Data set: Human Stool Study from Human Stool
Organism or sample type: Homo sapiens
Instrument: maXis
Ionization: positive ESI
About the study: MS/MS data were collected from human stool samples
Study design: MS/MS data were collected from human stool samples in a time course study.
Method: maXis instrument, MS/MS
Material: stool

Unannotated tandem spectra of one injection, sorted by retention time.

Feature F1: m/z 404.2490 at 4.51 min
Large (over 25%):
199.1043, 180.1087, 177.1185, 173.0868, 155.0753, 144.0824, 133.0906, 129.0589, 122.0693, 113.0629, 111.0480, 100.0555, 99.0487
Medium (5 to 25%):
271.1426, 233.0793, 131.0750, 125.0651, 124.0844

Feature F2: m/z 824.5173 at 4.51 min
Large (over 25%):
824.5217, 807.4904, 177.1183, 155.0752, 133.0908
Medium (5 to 25%):
808.4902, 287.1570, 261.1431, 243.1323, 221.1463, 199.1038, 175.1021, 173.0874, 134.0953, 131.0746, 125.0647, 111.0492, 99.0478

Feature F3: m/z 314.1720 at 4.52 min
Large (over 25%):
236.1363, 196.1395, 126.0964
Medium (5 to 25%):
296.1586, 278.1496, 250.1508, 224.1356, 208.1409, 197.1457, 194.1237, 180.1089, 162.0606, 152.1117, 145.0699, 133.0724, 124.0814, 107.0527, 101.0273

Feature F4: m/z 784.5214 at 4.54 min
Large (over 25%):
177.1188, 133.0907
Medium (5 to 25%):
784.5225, 768.5009, 767.4940, 441.2868, 353.2292, 309.2027, 265.1719, 221.1461, 182.0874, 180.1076, 178.1207, 175.1018, 134.0944, 131.0751
Small (up to 5%):
305.1971, 219.1317

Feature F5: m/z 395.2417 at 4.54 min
Large (over 25%):
272.1382
Medium (5 to 25%):
351.1838, 273.1385, 212.1145, 190.0927, 180.1080, 177.1189, 150.0969, 133.0914, 126.0959
Small (up to 5%):
352.1867, 257.1137, 198.0975, 166.0923, 164.0748, 144.0836, 124.0807

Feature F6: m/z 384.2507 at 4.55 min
Large (over 25%):
283.1116, 261.1418, 260.1353, 240.1447, 180.1074, 177.1185, 175.1328, 175.0824, 133.0900, 102.0713
Medium (5 to 25%):
382.2420, 368.2068, 288.1104, 231.0943, 194.1239, 165.0932, 158.1027, 126.0638

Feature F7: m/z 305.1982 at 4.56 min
Large (over 25%):
180.1089
Medium (5 to 25%):
245.1748, 181.1119, 166.0927, 162.0973, 138.0966, 124.0807, 121.0932, 120.0855, 108.0853, 95.0899
Small (up to 5%):
246.1758, 217.1784, 167.0991

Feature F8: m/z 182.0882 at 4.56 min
Large (over 25%):
136.0811
Medium (5 to 25%):
180.1111, 171.1003, 148.0830, 148.0637, 127.0995, 122.1007, 121.0921, 121.0137, 120.9765, 120.0852, 119.0862, 106.0689, 97.9714, 94.0679, 93.0676, 88.8779, 81.9463

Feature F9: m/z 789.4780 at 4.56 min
Large (over 25%):
789.4791
Medium (5 to 25%):
787.4555, 786.4475, 785.4359, 180.1099
Small (up to 5%):
787.3217, 786.3419, 449.1541, 347.1846, 322.1497, 305.1989, 182.0873, 181.1127, 179.1260, 168.1081, 166.0907, 136.0783, 133.0910

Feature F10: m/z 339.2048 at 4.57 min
Large (over 25%):
164.0772, 136.0810
Medium (5 to 25%):
182.0879, 165.0801
Small (up to 5%):
137.0840

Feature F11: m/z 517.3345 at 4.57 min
Large (over 25%):
225.1424, 180.1098, 110.0755
Medium (5 to 25%):
517.3381, 373.1597, 293.1934, 250.1170, 226.1471, 224.1351, 215.0938, 210.0930, 201.1324, 162.1081, 159.0987, 136.0829, 130.0903, 120.0876, 116.0748

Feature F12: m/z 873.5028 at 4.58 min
Large (over 25%):
873.5046
Small (up to 5%):
177.1184, 133.0910

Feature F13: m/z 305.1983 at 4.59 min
Large (over 25%):
180.1093
Medium (5 to 25%):
245.1741, 181.1118, 166.0927, 162.0973, 138.0970, 124.0808, 121.0932, 120.0856, 108.0855
Small (up to 5%):
246.1773, 217.1782, 167.0990, 122.0995, 110.1011

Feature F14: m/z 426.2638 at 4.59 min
Large (over 25%):
177.1186, 166.0965, 155.0762, 144.0841, 133.0907, 122.0700, 111.0485, 100.0563, 99.0483
Medium (5 to 25%):
199.1029, 180.1082, 173.0850, 137.0646, 131.0775, 129.0596, 127.0807, 125.0642, 102.0734

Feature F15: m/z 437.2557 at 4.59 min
Large (over 25%):
437.2527, 435.2375, 419.2428, 393.2259, 391.2101, 375.2140, 349.1983, 347.1822, 331.1863, 305.1679, 303.1537, 287.1570, 180.1082, 177.1179, 155.0768, 133.0915, 111.0489, 99.0483

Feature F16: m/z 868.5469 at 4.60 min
Large (over 25%):
868.5507, 851.5201, 177.1186, 155.0761, 133.0910
Medium (5 to 25%):
852.5261, 331.1907, 287.1587, 261.1435, 221.1465, 217.1151, 199.1039, 175.1020, 173.0874, 131.0754, 125.0635, 111.0493, 99.0480

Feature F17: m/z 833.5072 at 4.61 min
Large (over 25%):
833.5087
Small (up to 5%):
831.4825, 830.4819, 829.4722, 180.1087, 177.1191, 133.0913

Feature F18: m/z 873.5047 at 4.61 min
Large (over 25%):
873.5025
Small (up to 5%):
871.4130, 870.3344, 336.1856, 306.2051, 305.1979, 303.1850, 220.1144, 213.1337, 181.1161, 180.1094, 177.1181, 168.1054, 166.0957, 164.0702, 133.0918, 131.0751, 116.0779

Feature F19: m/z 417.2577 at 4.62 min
Large (over 25%):
180.1091, 177.1190, 133.0919
Medium (5 to 25%):
375.2177, 349.1937, 331.1860, 305.1735, 261.1421, 221.1447, 188.0758, 166.0941, 159.0985, 144.0829, 134.1000, 132.0857, 126.0975, 124.0843, 102.0725

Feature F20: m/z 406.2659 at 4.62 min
Large (over 25%):
180.1085, 177.1186, 133.0916, 102.0728
Medium (5 to 25%):
404.2122, 261.1125, 251.1303, 224.0992, 194.1248, 178.1233, 178.0578, 159.1109, 146.1009, 132.0851, 131.0767, 124.0853, 120.0853, 117.0920

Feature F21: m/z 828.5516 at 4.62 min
Large (over 25%):
828.5508, 177.1187, 133.0915
Medium (5 to 25%):
812.5197, 811.5231, 353.2298, 309.2047, 305.1980, 266.1829, 265.1746, 221.1467, 219.1309, 180.1104, 178.1242, 175.1021, 161.1222, 134.0952, 131.0756

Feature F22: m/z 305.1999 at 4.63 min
Large (over 25%):
180.1096
Medium (5 to 25%):
245.1745, 181.1125, 167.1001, 166.0933, 162.0976, 138.0970, 124.0811, 121.0936, 120.0857, 108.0856
Small (up to 5%):
95.0895

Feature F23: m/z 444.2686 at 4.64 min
Large (over 25%):
301.1672, 152.0772
Medium (5 to 25%):
444.2691, 426.2567, 317.1633, 302.1701, 283.1568, 241.1446, 229.1431, 228.1344, 227.1271, 180.1100, 168.1084, 166.0934, 154.0918, 150.0609, 134.0654, 126.0969

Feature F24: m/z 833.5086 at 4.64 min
Large (over 25%):
833.5082
Medium (5 to 25%):
831.4781, 830.4807, 829.4710, 305.1979, 180.1099
Small (up to 5%):
830.5920, 830.4011, 830.3511, 635.3112, 505.2391, 444.2728, 306.1995, 181.1080, 166.0965, 155.0802, 133.0940, 120.0829

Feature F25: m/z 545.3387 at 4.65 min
Large (over 25%):
287.1592, 199.1052, 180.1093, 177.1198, 155.0771, 137.0664, 133.0912, 111.0481
Medium (5 to 25%):
543.2945, 542.3004, 331.1878, 243.1323, 195.1304, 151.1038, 125.0680, 113.0652, 99.0481, 95.0529

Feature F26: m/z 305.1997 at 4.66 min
Large (over 25%):
180.1098
Medium (5 to 25%):
245.1751, 181.1120, 166.0931, 162.0974, 138.0970, 124.0808, 121.0934, 120.0860, 108.0857
Small (up to 5%):
246.1772, 217.1784, 168.1073, 167.0999, 122.1013, 110.1011, 95.0900

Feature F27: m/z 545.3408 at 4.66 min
Large (over 25%):
199.1060, 180.1082, 177.1199, 155.0768, 133.0916, 111.0490
Medium (5 to 25%):
331.1888, 305.1992, 287.1614, 243.1321, 239.1601, 200.1086, 195.1306, 151.1028, 137.0664, 113.0647, 99.0486, 95.0549

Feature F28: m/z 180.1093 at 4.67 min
Large (over 25%):
136.0815
Medium (5 to 25%):
180.1114, 164.0768, 122.0642, 121.0931, 120.0854
Small (up to 5%):
140.0730, 138.0958, 126.0576, 108.0847, 93.0766, 91.0589

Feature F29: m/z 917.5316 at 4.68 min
Large (over 25%):
917.5336
Small (up to 5%):
914.5834, 913.5821, 305.1984, 199.1051, 182.0884, 180.1093, 177.1190, 155.0747, 134.0945, 133.0919

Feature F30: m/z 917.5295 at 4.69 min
Large (over 25%):
917.5301
Small (up to 5%):
914.5731, 682.3025, 592.1674, 390.2273, 361.1877, 341.0815, 306.2042, 305.1950, 182.0910, 181.1096, 181.0530, 180.1098, 177.1169, 164.0762, 157.0935, 133.0907, 130.0923

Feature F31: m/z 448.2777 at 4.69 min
Large (over 25%):
425.2372, 188.0781, 180.1087, 177.1179, 166.0954, 133.0906, 120.0868, 99.0490
Medium (5 to 25%):
321.1381, 290.1473, 277.1056, 233.0804, 219.1549, 207.0598, 155.0768, 144.0842, 137.0628, 111.0492

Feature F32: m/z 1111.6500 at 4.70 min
Large (over 25%):
1111.6508
Medium (5 to 25%):
305.1984, 180.1088
Small (up to 5%):
609.3069, 607.3217, 582.1780, 420.2534, 331.1883, 288.1568, 287.1686, 283.1796, 200.1079, 182.0875, 177.1203, 159.0743, 136.0797, 133.0916, 111.0446

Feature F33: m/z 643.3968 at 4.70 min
Large (over 25%):
305.1975, 180.1082
Medium (5 to 25%):
306.2014, 245.1739, 181.1123, 168.1086, 166.0923, 138.0952
Small (up to 5%):
246.1767, 243.1429, 167.0953

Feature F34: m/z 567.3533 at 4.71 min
Large (over 25%):
177.1180, 155.0753, 137.0646, 133.0909, 111.0489
Medium (5 to 25%):
564.8102, 564.3161, 331.1854, 287.1596, 243.1324, 239.1593, 199.1035, 195.1294, 180.1079, 175.1044, 134.0938, 131.0760, 113.0638

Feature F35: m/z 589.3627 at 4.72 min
Large (over 25%):
587.3311, 586.8310, 586.3284, 133.0908
Medium (5 to 25%):
587.8359, 564.8128, 393.2245, 331.1859, 305.1699, 287.1616, 277.1054, 199.1037, 195.1294, 180.1079, 177.1180, 168.1077, 155.0754, 111.0483

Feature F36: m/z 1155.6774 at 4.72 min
Large (over 25%):
1155.6799
Medium (5 to 25%):
133.0918
Small (up to 5%):
1152.7375, 1151.7173, 1134.7064, 376.2184, 375.2172, 331.1839, 305.1982, 288.1650, 287.1595, 244.1333, 243.1286, 199.1032, 180.1076, 177.1178, 155.0755, 137.0666

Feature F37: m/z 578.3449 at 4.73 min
Large (over 25%):
481.2810, 437.2529, 393.2241, 349.1971, 305.1706, 261.1396, 217.1137, 199.1038, 180.1078, 177.1180, 173.0832, 155.0777, 137.0631, 133.0913, 111.0475
Medium (5 to 25%):
182.0930, 166.0951, 164.0746

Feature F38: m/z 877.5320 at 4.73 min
Large (over 25%):
877.5347
Medium (5 to 25%):
875.5104, 874.5134, 873.5065, 859.3444, 749.3732, 508.2151, 305.1978, 182.0885, 180.1091, 175.1251, 168.1079, 164.0779, 130.0942
Small (up to 5%):
407.1752, 288.1527, 230.1148, 183.0945

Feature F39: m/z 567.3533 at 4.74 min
Large (over 25%):
180.1078, 177.1186, 133.0915
Medium (5 to 25%):
564.8237, 331.1870, 287.1615, 243.1320, 239.1555, 199.1043, 195.1285, 175.1026, 164.0766, 155.0756, 151.1003, 137.0639, 134.0948, 113.0643, 111.0480

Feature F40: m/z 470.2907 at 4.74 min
Large (over 25%):
347.1770, 180.1100, 177.1165, 166.0961, 155.0752, 144.0824, 137.0660, 133.0905, 122.0697, 111.0481, 99.0488
Medium (5 to 25%):
329.1652, 199.1042, 131.0773, 129.0604, 126.0951, 125.0643, 100.0552

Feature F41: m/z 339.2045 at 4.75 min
Large (over 25%):
164.0769, 136.0811
Medium (5 to 25%):
182.0879, 165.0800
Small (up to 5%):
137.0843

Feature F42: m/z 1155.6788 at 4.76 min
Large (over 25%):
1155.6794
Medium (5 to 25%):
133.0910
Small (up to 5%):
1152.7323, 1134.6946, 588.2444, 375.2150, 357.1986, 331.1882, 305.1940, 292.1037, 288.1591, 244.1369, 199.1013, 182.0871, 180.1075, 177.1193, 168.1084, 164.0825

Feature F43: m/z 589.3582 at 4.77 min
Large (over 25%):
177.1158, 155.0741, 133.0893, 111.0467
Medium (5 to 25%):
587.3253, 586.8209, 586.3231, 331.1845, 287.1558, 243.1282, 239.1537, 199.0990, 195.1258, 180.1066, 175.1015, 137.0631, 134.0925, 113.0630

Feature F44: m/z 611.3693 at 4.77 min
Large (over 25%):
609.3408, 608.8366, 608.3338, 486.2728, 470.2776, 345.1891, 344.1810, 343.1739, 133.0892
Medium (5 to 25%):
591.3317, 487.2759, 471.2802, 469.2673, 466.2454, 346.1913, 287.1539, 180.1056, 177.1157

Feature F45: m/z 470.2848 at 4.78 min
Large (over 25%):
347.1805, 182.0968, 168.0799
Medium (5 to 25%):
348.1830, 329.1669, 305.1611, 303.1758, 301.1707, 240.1078, 233.0769, 180.1054, 178.0874, 177.1155, 166.0898, 156.0831, 155.0759, 144.0805, 133.0889

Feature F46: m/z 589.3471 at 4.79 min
Large (over 25%):
177.1122, 155.0711, 133.0868, 111.0449
Medium (5 to 25%):
331.1745, 287.1506, 283.1753, 243.1227, 239.1495, 199.0959, 195.1236, 180.1020, 175.0962, 157.0867, 151.0971, 137.0600, 134.0911, 113.0604

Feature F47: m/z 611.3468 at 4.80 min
Large (over 25%):
609.3282, 608.8206, 608.3218, 486.2615, 471.2707, 470.2661, 346.1861, 345.1817, 344.1736, 343.1657, 180.1026, 133.0861
Medium (5 to 25%):
609.8240, 591.3200, 487.2657, 437.2372, 305.1601, 177.1119

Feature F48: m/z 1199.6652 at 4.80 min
Large (over 25%):
1199.6654
Medium (5 to 25%):
133.0851
Small (up to 5%):
1196.6826, 1195.9385, 1195.7065, 1179.6809, 1178.6445, 376.2043, 331.1802, 288.1568, 287.1503, 245.1417, 221.1379, 180.1034, 177.1125, 175.0975, 155.0703, 134.0911

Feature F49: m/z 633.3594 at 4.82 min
Large (over 25%):
631.3236, 630.8228, 630.3229, 343.1600, 287.1436, 180.0984, 177.1093, 133.0835, 111.0428
Medium (5 to 25%):
375.1950, 344.1656, 331.1721, 283.1692, 243.1203, 239.1466, 199.0917, 155.0676, 137.0577

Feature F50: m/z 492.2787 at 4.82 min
Large (over 25%):
180.0983, 177.1079, 155.0685, 144.0770, 133.0837, 122.0632, 111.0438, 99.0429
Medium (5 to 25%):
243.1168, 199.0942, 181.1000, 175.0933, 173.0773, 166.0859, 137.0569, 134.0896, 129.0517, 125.0539

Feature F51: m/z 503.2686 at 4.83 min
Large (over 25%):
481.2546, 479.2390, 437.2307, 435.2145, 419.2197, 393.2047, 391.1890, 212.0953, 210.0833, 180.0979, 177.1088, 166.0863, 155.0684, 144.0743, 133.0829, 111.0428, 99.0414
Medium (5 to 25%):
331.1631

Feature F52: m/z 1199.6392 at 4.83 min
Large (over 25%):
1199.6418
Medium (5 to 25%):
133.0833
Small (up to 5%):
1178.7150, 1178.6560, 593.2432, 463.2385, 344.1510, 331.1724, 305.1794, 287.1416, 243.1148, 221.1353, 199.0959, 180.1024, 178.1111, 177.1075, 175.0928, 155.0686

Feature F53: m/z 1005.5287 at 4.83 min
Large (over 25%):
1005.5311
Small (up to 5%):
1002.5904, 1001.5658, 675.1943, 630.3259, 574.1403, 388.1279, 375.2041, 343.1513, 309.1785, 305.1823, 243.1141, 239.1462, 180.0977, 177.1084, 168.1058, 155.0659, 133.0833

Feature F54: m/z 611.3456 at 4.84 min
Large (over 25%):
487.2568, 486.2537, 471.2608, 470.2588, 345.1761, 177.1090, 133.0838
Medium (5 to 25%):
609.3136, 346.1784, 344.1667, 287.1443, 243.1183, 199.0933, 180.0984, 166.0837, 155.0678, 137.0574, 111.0428

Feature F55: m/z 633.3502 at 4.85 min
Large (over 25%):
631.3236, 630.8228, 630.3212, 343.1584, 133.0837
Medium (5 to 25%):
631.8260, 481.2586, 437.2264, 393.2039, 349.1775, 344.1645, 331.1700, 305.1506, 287.1416, 261.1271, 180.0979, 177.1087, 111.0422

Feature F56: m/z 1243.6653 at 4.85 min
Large (over 25%):
1243.6686
Medium (5 to 25%):
133.0837
Small (up to 5%):
1238.7358, 1223.7058, 420.2277, 419.2215, 375.1971, 332.1736, 331.1713, 287.1435, 265.1562, 243.1174, 199.0925, 180.1003, 177.1066, 175.0930, 155.0674, 134.0866

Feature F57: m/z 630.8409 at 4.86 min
Large (over 25%):
481.2534, 437.2297, 393.2036, 349.1780, 305.1514, 177.1097, 133.0835
Medium (5 to 25%):
608.3138, 525.2819, 343.1596, 331.1668, 287.1459, 261.1271, 243.1186, 217.1006, 180.0992, 155.0668, 137.0571

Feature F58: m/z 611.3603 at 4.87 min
Large (over 25%):
486.2619, 470.2682, 345.1833, 177.1128, 133.0865
Medium (5 to 25%):
487.2667, 471.2701, 346.1855, 287.1514, 243.1231, 239.1503, 199.0961, 195.1221, 180.1036, 155.0704, 137.0602, 113.0618, 111.0449

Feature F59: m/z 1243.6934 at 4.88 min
Large (over 25%):
1243.6934
Medium (5 to 25%):
133.0871
Small (up to 5%):
1239.7596, 507.2880, 464.2524, 463.2550, 420.2361, 419.2267, 376.2016, 375.2044, 357.1932, 331.1712, 287.1474, 221.1361, 213.0945, 180.1021, 177.1136, 175.0988

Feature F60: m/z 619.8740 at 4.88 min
Large (over 25%):
525.2906, 481.2669, 437.2372, 393.2113, 349.1841, 331.1772, 305.1607, 261.1314, 217.1047, 199.0963, 180.1038, 177.1132, 133.0862
Medium (5 to 25%):
569.3179, 283.1765, 243.1227, 155.0726, 111.0453

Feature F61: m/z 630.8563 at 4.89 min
Large (over 25%):
199.0961, 177.1127, 133.0865
Medium (5 to 25%):
375.2041, 343.1664, 331.1759, 287.1488, 283.1776, 261.1316, 243.1235, 239.1494, 195.1237, 180.1038, 175.0970, 155.0709, 137.0607, 113.0601, 111.0460

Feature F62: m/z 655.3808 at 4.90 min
Large (over 25%):
653.3507, 652.8511, 652.3511, 177.1127, 133.0869
Medium (5 to 25%):
653.8505, 525.2913, 481.2671, 437.2391, 393.2118, 349.1843, 287.1513, 243.1225, 199.0975, 180.1025, 155.0715, 137.0603, 111.0448

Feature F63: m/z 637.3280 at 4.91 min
Large (over 25%):
637.3306, 344.1767, 343.1686
Medium (5 to 25%):
512.2435, 470.2645, 469.2610, 345.1790
Small (up to 5%):
513.2468

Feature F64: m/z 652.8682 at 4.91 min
Large (over 25%):
481.2676, 437.2405, 177.1132, 133.0872
Medium (5 to 25%):
630.3353, 525.2927, 393.2114, 349.1879, 331.1790, 305.1585, 287.1475, 261.1317, 243.1233, 217.1071, 180.1026, 155.0707, 137.0600, 111.0439

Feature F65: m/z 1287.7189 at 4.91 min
Large (over 25%):
1287.7214
Medium (5 to 25%):
133.0876
Small (up to 5%):
1284.7731, 1283.7450, 638.3218, 637.3271, 463.2645, 419.2283, 375.2048, 332.1794, 331.1751, 243.1265, 221.1381, 219.1195, 199.0952, 177.1124, 175.0983, 134.0920

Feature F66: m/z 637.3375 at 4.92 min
Large (over 25%):
637.3363, 469.2653, 345.1824, 344.1814, 343.1719
Medium (5 to 25%):
513.2509, 512.2481, 470.2686
Small (up to 5%):
468.2564, 346.1841, 271.1482

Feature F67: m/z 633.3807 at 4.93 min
Large (over 25%):
344.1800, 343.1714
Medium (5 to 25%):
512.2471, 469.2650, 133.0881

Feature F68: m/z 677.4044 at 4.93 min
Large (over 25%):
674.8691, 674.3660, 177.1151, 133.0878
Medium (5 to 25%):
675.3677, 463.2624, 419.2341, 375.2061, 331.1800, 287.1537, 283.1790, 243.1260, 239.1505, 195.1237, 175.0995, 155.0723, 137.0616, 111.0455

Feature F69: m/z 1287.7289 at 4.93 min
Large (over 25%):
1287.7322
Medium (5 to 25%):
133.0888
Small (up to 5%):
1283.7592, 638.3327, 637.3289, 508.2737, 464.2741, 375.1993, 331.1773, 305.1938, 287.1552, 221.1386, 199.1024, 180.1006, 177.1126, 175.0996, 155.0712, 131.0699

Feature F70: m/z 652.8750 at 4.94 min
Large (over 25%):
177.1144, 155.0725, 133.0877
Medium (5 to 25%):
525.2969, 437.2423, 393.2138, 375.2066, 349.1891, 331.1817, 287.1548, 283.1778, 243.1255, 239.1509, 199.0988, 195.1247, 180.1038, 137.0622, 111.0454

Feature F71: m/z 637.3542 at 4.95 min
Large (over 25%):
637.3538, 344.1898, 343.1815
Medium (5 to 25%):
512.2623, 470.2818, 469.2782, 345.1922
Small (up to 5%):
513.2656

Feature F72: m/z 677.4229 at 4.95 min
Large (over 25%):
675.3912, 674.8884, 674.3870, 177.1190, 133.0916
Medium (5 to 25%):
675.8903, 525.3071, 481.2836, 437.2548, 375.2181, 331.1881, 287.1614, 261.1402, 243.1327, 199.1056, 155.0775, 137.0654, 111.0496

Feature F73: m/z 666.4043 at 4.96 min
Large (over 25%):
525.3110, 481.2826, 437.2549, 393.2264, 349.1975, 305.1696, 261.1419, 177.1194, 155.0769, 133.0919
Medium (5 to 25%):
331.1874, 287.1588, 243.1317, 217.1137, 199.1045, 173.0852, 137.0652, 111.0489

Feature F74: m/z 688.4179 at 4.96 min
Large (over 25%):
525.3120, 481.2819, 437.2555, 393.2270, 349.2009, 305.1706, 261.1411, 180.1099, 177.1206, 133.0911
Medium (5 to 25%):
613.3592, 569.3428, 482.2843, 445.2280, 287.1587, 217.1109, 155.0765, 111.0494
